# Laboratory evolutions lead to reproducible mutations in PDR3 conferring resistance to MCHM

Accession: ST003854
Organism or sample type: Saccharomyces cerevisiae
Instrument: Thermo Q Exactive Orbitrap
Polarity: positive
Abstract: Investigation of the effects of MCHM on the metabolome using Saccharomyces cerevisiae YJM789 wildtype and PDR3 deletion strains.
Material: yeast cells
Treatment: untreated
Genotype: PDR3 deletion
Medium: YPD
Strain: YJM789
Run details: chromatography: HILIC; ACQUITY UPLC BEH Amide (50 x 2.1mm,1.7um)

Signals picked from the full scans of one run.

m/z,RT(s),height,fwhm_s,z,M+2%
280.090,70,3.1e5,3,-,-
145.108,70,2.9e5,7,-,-
469.204,70,2.3e5,10,-,-
172.976,70,1.4e5,16,-,-
167.118,70,7.9e4,4,-,-
258.109,70,2.3e6,4,1,-
264.108,70,1.3e6,3,1,-
285.083,70,7.1e5,3,-,-
277.085,70,3.3e5,5,-,-
248.088,70,2.4e5,3,-,-
527.246,70,2.0e5,4,-,-
150.128,70,1.3e5,10,-,-
131.163,70,1.3e5,13,-,-
102.132,70,1.2e5,6,-,-
130.065,70,1.2e5,14,-,-
314.085,71,9.9e5,6,-,-
244.093,71,8.7e5,6,-,-
245.077,71,8.1e5,3,-,-
276.119,71,3.7e5,3,-,-
256.082,71,3.1e5,4,-,-
336.067,71,2.8e5,6,-,-
425.192,71,2.8e5,3,-,-
238.071,71,1.8e5,4,-,-
300.290,71,1.7e5,15,-,-
103.070,71,1.3e5,10,-,-
165.983,71,8.6e4,7,-,-
175.087,72,1.5e6,9,1,-
391.208,72,7.5e5,3,-,-
379.208,72,6.2e5,3,-,-
138.078,72,2.9e5,11,-,-
346.234,72,2.3e5,5,-,-
316.114,72,2.1e5,3,-,-
344.316,72,1.5e5,15,-,-
218.979,72,1.4e5,18,-,-
285.335,72,1.3e5,18,-,-
222.098,73,1.7e5,5,-,-
302.306,73,1.7e5,20,-,-
579.386,73,1.3e5,4,-,-
175.955,73,1.2e5,10,-,-
445.193,73,1.1e5,3,-,-
158.060,73,8.4e4,6,-,-
384.115,74,2.2e6,3,-,-
185.984,74,1.5e6,18,-,-
340.261,74,7.8e5,17,-,-
274.274,74,4.5e5,17,-,-
201.984,74,2.4e5,6,-,-
583.309,74,1.9e5,3,-,-
111.092,74,1.7e5,14,-,-
136.112,74,1.4e5,14,-,-
328.321,74,1.4e5,18,-,-
157.097,74,1.2e5,7,-,-
184.145,74,1.1e5,6,-,-
138.055,74,6.9e5,6,-,-
216.098,74,5.4e5,4,-,-
227.010,74,3.1e5,17,-,-
264.143,74,2.0e5,4,-,-
75.094,74,1.8e5,17,-,-
199.072,74,1.6e5,3,-,-
144.957,74,1.2e5,7,-,-
176.071,74,1.1e5,10,-,-
182.082,75,7.8e5,6,-,-
150.078,75,4.8e5,6,-,-
91.055,75,4.4e5,10,-,-
252.109,75,4.3e5,3,-,-
90.977,75,3.8e5,14,-,-
83.071,75,1.5e5,14,-,-
365.157,75,1.3e5,15,-,-
120.102,75,1.2e5,7,-,-
118.066,76,1.8e6,10,-,-
93.071,76,9.6e5,10,-,-
279.171,76,7.6e5,6,1,-
145.170,76,6.8e5,31,-,-
179.118,76,6.2e5,10,-,-
552.296,76,3.6e5,8,1,-
198.160,76,2.1e5,18,-,-
357.240,76,1.9e5,58,-,-
404.256,76,1.6e5,6,-,-
289.163,76,1.4e5,15,-,-
401.266,76,1.4e5,14,-,-
141.139,76,1.3e5,13,-,-
85.068,76,1.3e5,6,-,-
233.079,76,1.3e5,6,-,-
83.039,76,1.1e5,10,-,-
116.082,76,1.0e5,4,-,-
135.092,76,9.7e4,5,-,-
101.072,77,2.6e6,6,-,-
274.104,77,1.4e6,4,-,-
302.099,77,8.7e5,3,-,-
255.171,77,3.7e5,8,-,-
365.192,77,2.9e5,4,-,-
115.076,77,2.8e5,14,-,-
296.086,77,2.3e5,3,-,-
224.012,77,1.9e5,14,-,-
212.103,77,1.9e5,8,-,-
156.077,77,1.8e5,23,-,-
189.980,77,1.7e5,14,-,-
246.207,77,1.4e5,6,-,-
305.137,77,1.4e5,15,-,-
114.055,77,1.1e5,6,-,-
275.278,77,9.5e4,6,-,-
126.055,78,1.3e6,9,-,-
149.071,78,4.6e5,10,-,-
344.182,78,2.7e5,2,-,-
414.198,78,2.3e5,3,-,-
307.123,78,2.1e5,12,-,-
286.176,78,2.0e5,3,-,-
171.186,78,2.3e6,7,1,-
470.225,78,2.2e6,4,-,-
100.113,78,1.9e6,12,-,-
182.985,78,1.3e6,14,-,-
118.123,78,1.3e6,17,1,-
131.095,78,6.2e5,6,-,-
492.207,78,5.5e5,4,-,-
229.093,78,4.6e5,2,-,-
243.157,78,3.8e5,3,-,-
140.082,78,3.0e5,9,-,-
544.301,78,2.5e5,3,-,-
88.113,78,2.4e5,17,-,-
117.139,78,2.3e5,19,-,-
139.123,78,2.3e5,8,-,-
289.154,78,2.2e5,11,-,-
235.170,78,1.7e5,6,-,-
116.144,78,1.7e5,14,-,-
157.989,78,1.6e5,8,-,-
246.243,78,1.2e5,7,-,-
371.156,79,1.8e6,4,-,-
262.098,79,1.0e6,3,1,-
194.118,79,5.3e5,9,-,-
262.038,79,3.0e5,5,-,-
169.170,79,2.2e5,11,-,-
525.267,79,1.8e5,3,-,-
193.134,79,1.4e5,10,-,-
453.167,79,1.1e5,8,-,-
409.183,79,1.0e5,15,-,-
137.065,80,1.4e6,3,-,-
145.076,80,1.3e6,4,-,-
393.138,80,6.0e5,3,-,-
342.214,80,5.2e5,2,-,-
125.071,80,5.0e5,12,-,-
169.097,80,4.5e5,3,-,-
241.155,80,4.2e5,6,-,-
176.128,80,3.6e5,3,-,-
326.208,80,3.3e5,4,-,-
247.111,80,3.2e5,4,-,-
264.114,80,2.7e5,6,-,-
228.123,80,2.3e5,3,-,-
456.368,80,2.1e5,6,-,-
528.271,80,2.1e5,6,-,-
137.071,80,1.9e5,7,-,-
112.520,80,1.8e5,7,-,-
225.124,80,1.8e5,9,-,-
114.062,80,1.7e5,5,-,-
369.213,80,1.7e5,3,-,-
57.034,80,1.7e5,3,-,-
156.991,80,1.6e5,18,-,-
437.193,80,1.4e5,10,-,-
86.061,80,1.3e5,27,-,-
125.083,80,1.3e5,15,-,-
65.039,80,1.1e5,7,-,-
83.053,80,9.4e4,11,-,-
152.071,80,9.1e4,4,-,-
307.033,81,1.2e6,3,-,-
302.171,81,1.1e6,4,-,-
267.145,81,1.0e6,4,-,-
395.203,81,9.5e5,4,-,-
127.098,81,8.8e5,6,-,-
324.153,81,7.7e5,2,-,-
180.539,81,4.4e5,7,-,-
145.108,81,4.4e5,2,-,-
324.059,81,4.0e5,3,-,-
272.160,81,3.7e5,4,-,-
126.066,81,3.3e5,4,-,-
160.026,81,3.1e5,11,-,-
181.537,81,2.3e5,4,-,-
276.037,81,1.8e5,6,-,-
213.983,81,1.7e5,23,-,-
83.072,81,1.7e5,9,-,-
175.119,81,1.4e5,8,-,-
171.113,81,1.1e5,3,-,-
199.015,81,1.0e5,4,-,-
381.187,82,1.5e6,3,-,-
59.074,82,9.7e5,3,-,-
289.140,82,9.7e5,2,-,-
203.053,82,7.9e5,3,-,-
100.012,82,7.1e5,26,-,-
98.985,82,6.2e5,14,-,-
89.507,82,6.2e5,16,-,-
113.518,82,5.9e5,20,-,-
134.045,82,5.9e5,22,-,-
98.513,82,5.8e5,14,-,-
110.522,82,5.7e5,15,-,-
183.087,82,4.4e5,4,-,-
114.517,82,3.1e5,16,-,-
160.524,82,3.1e5,10,-,-
391.284,82,2.8e5,14,-,-
170.533,82,2.7e5,7,-,-
185.989,82,2.2e5,3,-,-
385.183,82,2.1e5,3,-,-
84.045,82,1.9e5,26,-,-
279.170,82,1.9e6,3,-,-
